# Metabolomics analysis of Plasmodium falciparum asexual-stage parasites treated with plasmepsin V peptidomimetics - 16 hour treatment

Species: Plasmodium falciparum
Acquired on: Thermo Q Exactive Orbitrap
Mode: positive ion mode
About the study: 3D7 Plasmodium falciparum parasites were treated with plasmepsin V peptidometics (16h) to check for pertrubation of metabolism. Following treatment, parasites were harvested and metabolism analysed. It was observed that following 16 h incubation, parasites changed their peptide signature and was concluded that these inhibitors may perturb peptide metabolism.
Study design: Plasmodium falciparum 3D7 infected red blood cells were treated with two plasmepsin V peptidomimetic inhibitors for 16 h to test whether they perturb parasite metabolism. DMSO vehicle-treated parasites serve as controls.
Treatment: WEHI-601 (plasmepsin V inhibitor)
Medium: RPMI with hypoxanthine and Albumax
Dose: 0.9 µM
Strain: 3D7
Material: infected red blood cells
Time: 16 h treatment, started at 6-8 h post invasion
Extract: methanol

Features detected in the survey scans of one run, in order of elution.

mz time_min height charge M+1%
340.302 8.61 1.0e5 - -
128.963 8.61 6.3e4 - -
262.645 8.61 5.0e4 - -
1032.753 8.61 4.7e4 - -
179.118 8.61 4.7e4 - -
160.133 8.61 4.6e4 - -
239.113 8.61 4.5e4 - -
245.095 8.61 4.4e4 - -
497.337 8.61 4.1e4 - -
296.089 8.61 3.7e4 - -
831.810 8.63 1.5e5 - -
251.069 8.63 5.8e4 - -
696.818 8.63 5.8e4 - -
173.080 8.63 5.2e4 - -
782.565 8.63 4.2e4 - -
706.339 8.63 3.6e4 - -
302.149 8.64 2.3e5 1 21
842.800 8.64 2.0e5 - -
1147.728 8.64 6.2e4 - -
284.222 8.64 6.0e4 - -
1000.274 8.64 4.3e4 - -
497.854 8.64 3.9e4 - -
822.792 8.66 1.4e5 - -
227.151 8.66 6.0e4 - -
698.788 8.68 5.8e4 - -
327.008 8.68 5.4e4 - -
340.179 8.68 4.5e4 - -
163.133 8.68 3.7e4 - -
230.247 8.69 4.2e4 - -
581.837 8.71 5.4e4 - -
215.138 8.72 1.8e5 - -
1074.737 8.72 6.4e4 - -
675.338 8.72 5.7e4 - -
172.116 8.72 4.3e4 - -
499.827 8.72 4.3e4 - -
926.784 8.74 1.5e5 - -
579.864 8.74 1.3e5 - -
549.867 8.74 3.6e4 - -
937.773 8.75 1.2e5 - -
801.812 8.75 5.1e4 - -
